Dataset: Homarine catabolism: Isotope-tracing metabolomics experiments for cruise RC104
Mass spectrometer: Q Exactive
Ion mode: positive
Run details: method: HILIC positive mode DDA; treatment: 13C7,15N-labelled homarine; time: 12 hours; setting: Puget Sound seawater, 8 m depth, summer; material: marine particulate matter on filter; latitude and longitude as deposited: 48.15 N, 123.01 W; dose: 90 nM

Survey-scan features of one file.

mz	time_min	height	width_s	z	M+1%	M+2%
202.2163	2.63	6.9e3	22	-	-	-
206.0249	2.63	6.9e3	20	-	-	-
175.0964	2.66	3.4e4	53	-	-	-
87.0445	2.66	1.1e4	75	-	-	-
256.0587	2.66	9.8e3	105	-	-	-
212.0326	2.66	8.6e3	156	-	-	-
207.0589	2.66	8.4e3	48	-	-	-
144.9273	2.68	3.6e4	159	-	-	-
78.9562	2.68	1.7e4	158	-	-	-
156.9905	2.68	1.3e4	35	-	-	-
101.0713	2.68	1.0e4	79	-	-	-
165.0399	2.73	1.4e4	26	-	-	-
137.9837	2.73	1.0e4	25	-	-	-
193.0947	2.73	7.0e3	142	-	-	-
89.0714	2.75	2.7e4	37	-	-	-
124.0969	2.75	1.2e4	28	-	-	-
258.1810	2.75	8.2e3	43	-	-	-
214.1547	2.75	7.1e3	44	-	-	-
112.0620	2.78	2.1e4	25	-	-	-
217.0886	2.78	1.3e4	48	-	-	-
216.0962	2.78	1.2e4	37	-	-	-
318.1117	2.78	1.1e4	44	-	-	-
79.0218	2.78	9.5e3	34	-	-	-
245.0952	2.78	9.3e3	53	-	-	-
193.1070	2.78	8.2e3	46	-	-	-
221.1363	2.78	7.8e3	189	-	-	-
171.1378	2.78	7.6e3	19	-	-	-
149.1169	2.78	6.7e3	32	-	-	-
150.0266	2.78	6.7e3	50	-	-	-
99.0556	2.83	2.3e4	54	-	-	-
185.1032	2.83	1.2e4	34	-	-	-
96.0560	2.85	7.1e3	12	-	-	-
215.0890	2.87	1.3e4	100	-	-	-
301.9867	2.87	7.4e3	29	-	-	-
124.0524	2.87	6.8e3	23	-	-	-
114.0664	2.90	6.8e3	41	-	-	-
610.1833	2.92	8.1e3	205	-	-	-
170.9697	2.95	7.4e3	23	-	-	-
167.0926	2.97	9.7e3	37	-	-	-
166.0974	3.02	6.9e3	32	-	-	-
148.0965	3.05	1.4e4	10	-	-	-
179.0636	3.09	7.4e3	130	-	-	-
162.1122	3.12	1.2e4	17	-	-	-
304.2478	3.12	7.3e3	62	-	-	-
148.0966	3.15	1.9e4	13	-	-	-
176.1279	3.15	6.8e3	32	-	-	-
162.1123	3.22	1.2e4	22	-	-	-
171.1854	3.22	7.5e3	99	-	-	-
138.0549	3.29	1.3e4	79	-	-	-
108.0577	3.29	7.2e3	12	-	-	-
216.0663	3.29	7.1e3	139	-	-	-
301.9862	3.29	7.0e3	40	-	-	-
102.0665	3.29	6.8e3	28	-	-	-
106.9718	3.32	7.1e3	156	-	-	-
153.1021	3.34	1.0e4	34	-	-	-
225.1959	3.34	7.2e3	175	-	-	-
246.0363	3.39	3.7e4	37	1	12	-
147.9592	3.39	9.1e3	158	-	-	-
342.1754	3.39	7.4e3	49	-	-	-
259.1690	3.41	9.4e3	77	-	-	-
134.0811	3.44	1.3e4	24	-	-	-
141.0657	3.44	1.2e4	44	-	-	-
176.1280	3.44	1.0e4	34	-	-	-
82.0657	3.46	2.2e4	34	-	-	-
155.0337	3.46	1.7e4	25	-	-	-
148.0966	3.46	1.6e4	12	-	-	-
179.9700	3.46	1.5e4	24	-	-	-
74.0607	3.46	1.5e4	82	-	-	-
141.0909	3.46	8.2e3	43	-	-	-
254.1595	3.46	7.8e3	43	-	-	-
179.0351	3.49	1.0e4	114	-	-	-
213.0938	3.51	6.9e3	24	-	-	-
148.0966	3.54	1.7e4	18	-	-	-
166.1073	3.54	9.1e3	59	-	-	-
184.1807	3.54	6.7e3	95	-	-	-
187.1262	3.59	9.3e3	210	-	-	-
149.1169	3.59	6.9e3	27	-	-	-
142.0974	3.61	2.7e4	28	-	-	-
233.1494	3.61	8.3e3	53	-	-	-
232.0207	3.64	7.7e3	43	-	-	-
399.3576	3.64	6.7e3	118	-	-	-
233.1858	3.71	3.6e4	30	-	-	-
162.9069	3.71	9.2e3	162	-	-	-
84.0579	3.73	3.2e4	153	-	-	-
124.1121	3.73	1.3e4	34	-	-	-
113.0711	3.76	1.2e4	43	-	-	-
270.1545	3.76	9.2e3	32	-	-	-
213.0942	3.78	8.6e3	30	-	-	-
128.0707	3.81	1.7e4	35	-	-	-
117.0660	3.81	1.1e4	158	-	-	-
227.1388	3.81	7.2e3	50	-	-	-
148.0967	3.83	1.2e4	12	-	-	-
98.0604	3.83	1.1e4	30	-	-	-
240.1441	3.83	1.1e4	7	-	-	-
168.9459	3.83	8.8e3	124	-	-	-
223.1174	3.86	2.5e4	30	-	-	-
205.1069	3.91	1.7e4	25	-	-	-
217.1586	3.91	1.5e4	19	-	-	-
145.0970	3.93	1.7e4	31	-	-	-
176.0916	4.03	1.9e4	27	-	-	-
189.1233	4.06	2.0e4	55	-	-	-
301.9866	4.08	6.9e3	45	-	-	-
372.2489	4.13	1.1e4	33	-	-	-
217.1067	4.15	8.9e3	24	-	-	-
202.2164	4.18	9.7e3	56	-	-	-
213.0943	4.20	7.1e3	24	-	-	-
219.0475	4.25	1.4e4	7	-	-	-
247.1650	4.28	7.6e3	205	-	-	-
229.1909	4.30	8.5e3	169	-	-	-
129.1386	4.30	7.5e3	127	-	-	-
127.0325	4.33	2.5e4	28	-	-	-
446.0723	4.33	9.2e3	36	-	-	-
165.0676	4.35	2.1e4	19	-	-	-
146.0811	4.35	9.0e3	92	-	-	-
219.1337	4.38	1.5e4	49	-	-	-
153.0505	4.38	7.7e3	98	-	-	-
237.1959	4.38	7.5e3	39	-	-	-
216.0601	4.40	9.5e3	30	-	-	-
125.0379	4.48	2.6e4	45	-	-	-
321.1653	4.50	7.1e3	30	-	-	-
226.1282	4.53	3.8e4	37	-	-	-
217.1068	4.53	7.9e3	16	-	-	-
144.1382	4.55	4.0e4	24	-	-	-
276.1075	4.55	2.0e4	28	-	-	-
184.9854	4.55	9.7e3	21	-	-	-
213.0943	4.55	7.9e3	19	-	-	-
192.0766	4.58	2.1e4	30	-	-	-
117.1024	4.58	1.3e4	36	-	-	-
163.0963	4.58	9.1e3	28	-	-	-
176.0351	4.58	7.6e3	31	-	-	-
199.1109	4.60	8.7e3	30	-	-	-
213.1465	4.60	7.9e3	175	-	-	-
137.0684	4.63	1.7e4	27	-	-	-
141.0882	4.63	8.3e3	25	-	-	-
95.0495	4.65	9.6e3	15	-	-	-
144.0654	4.65	7.2e3	39	-	-	-
148.0965	4.65	6.9e3	13	-	-	-
254.1609	4.68	3.3e4	27	1	16	-
354.3362	4.68	7.4e3	189	-	-	-
112.0620	4.72	2.1e4	29	-	-	-
162.0218	4.72	1.0e4	30	-	-	-
258.1697	4.77	1.2e4	47	-	-	-
304.2478	4.77	7.9e3	122	-	-	-
213.0938	4.77	6.8e3	12	-	-	-
272.1108	4.85	8.6e3	34	-	-	-
140.1069	4.87	6.9e3	155	-	-	-
112.0872	4.92	1.5e4	83	-	-	-
271.1012	4.92	1.3e4	38	-	-	-
270.0979	4.92	1.3e4	35	-	-	-
120.1020	4.92	1.0e4	28	-	-	-
217.1068	4.92	7.4e3	28	-	-	-
270.1041	4.95	2.3e4	40	-	-	-
83.0657	4.95	1.5e4	47	-	-	-
271.1075	4.95	1.3e4	38	-	-	-
95.0495	4.95	1.2e4	77	-	-	-
199.1692	4.95	7.7e3	202	-	-	-
150.0266	4.95	7.6e3	134	-	-	-
270.1107	4.97	1.1e4	44	-	-	-
272.1045	4.97	8.3e3	20	-	-	-
129.1023	4.99	9.8e3	25	-	-	-
83.0561	5.01	1.5e4	26	-	-	-
232.1541	5.01	1.2e4	66	-	-	-
108.0577	5.01	6.8e3	44	-	-	-
171.0763	5.04	9.5e3	32	-	-	-
174.1852	5.04	8.7e3	48	-	-	-
257.2220	5.07	6.7e3	52	-	-	-
138.0683	5.09	3.1e4	28	-	-	-
146.0636	5.11	1.9e4	25	-	-	-
141.0594	5.14	9.8e3	21	-	-	-
148.0965	5.14	9.4e3	9	-	-	-
349.1437	5.14	9.0e3	24	-	-	-
184.1808	5.14	6.8e3	16	-	-	-
141.0658	5.16	1.5e4	26	-	-	-
380.1910	5.16	1.1e4	41	-	-	-
158.0964	5.16	7.3e3	202	-	-	-
160.0617	5.16	7.1e3	15	-	-	-
136.0718	5.19	9.6e3	20	-	-	-
242.2224	5.21	2.2e4	129	-	-	-
119.0354	5.21	1.4e4	29	-	-	-
168.0688	5.21	9.0e3	204	-	-	-
124.0758	5.21	7.6e3	57	-	-	-
192.9443	5.24	3.3e4	71	-	-	-
140.0624	5.24	2.8e4	28	-	-	-
140.0688	5.24	1.4e4	24	-	-	-
225.0292	5.24	1.0e4	54	-	-	-
262.1435	5.24	9.7e3	56	-	-	-
140.0562	5.24	9.5e3	32	-	-	-
149.1171	5.24	7.4e3	50	-	-	-
209.0518	5.26	3.1e4	58	1	15	20
408.2224	5.26	1.2e4	44	-	-	-
260.1602	5.26	1.0e4	68	-	-	-
148.0964	5.26	8.2e3	9	-	-	-
284.2945	5.26	7.2e3	184	-	-	-
94.5470	5.29	1.1e4	19	-	-	-
198.0794	5.29	1.1e4	23	-	-	-
231.0838	5.31	1.3e4	23	-	-	-
294.1444	5.31	8.8e3	53	-	-	-
172.1079	5.31	6.8e3	38	-	-	-
300.9975	5.33	1.3e4	46	-	-	-
131.0427	5.33	1.0e4	46	-	-	-
